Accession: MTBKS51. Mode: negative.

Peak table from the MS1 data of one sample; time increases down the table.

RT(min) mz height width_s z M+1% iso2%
0.06 190.930 1.9e1 5 - - -
0.07 151.922 4.1e0 4 - - -
0.08 101.942 7.1e0 3 - - -
0.09 116.927 3.2e1 10 - - -
0.09 496.766 5.8e0 5 - - -
0.09 135.908 2.0e0 5 - - -
0.10 146.941 2.0e1 5 - - -
0.10 145.930 1.3e1 7 - - -
0.10 128.930 4.1e0 4 - - -
0.10 542.707 2.0e0 4 - - -
0.11 186.876 6.5e0 5 - - -
0.13 114.947 6.1e0 2 - - -
0.13 494.793 2.0e0 4 - - -
0.14 132.865 3.0e0 4 - - -
0.15 134.986 1.1e1 3 - - -
0.16 183.016 1.5e1 10 - - -
0.17 162.977 1.1e1 6 - - -
0.18 206.975 1.7e1 5 - - -
0.18 174.878 1.1e1 5 - - -
0.18 174.956 2.0e0 5 - - -
0.19 115.923 9.1e0 7 - - -
0.19 183.011 1.6e1 5 - - -
0.19 178.975 7.9e0 7 - - -
0.19 739.612 2.0e0 3 - - -
0.20 162.982 7.9e0 4 - - -
0.22 173.870 1.9e1 8 - - -
0.22 103.922 1.3e1 9 - - -
0.23 206.971 2.2e1 4 - - -
0.23 100.935 8.1e0 3 - - -
0.24 116.929 2.9e1 8 - - -
0.24 146.934 1.9e1 4 - - -
0.25 145.930 1.2e1 6 - - -
0.25 218.871 1.0e1 10 - - -
0.25 362.784 2.0e0 3 - - -
0.25 190.928 1.8e1 9 - - -
0.25 235.931 4.1e0 6 - - -
0.26 177.922 3.0e0 5 - - -
0.27 117.939 7.1e0 4 - - -
0.28 159.893 8.1e0 7 - - -
0.29 217.857 7.1e0 3 - - -
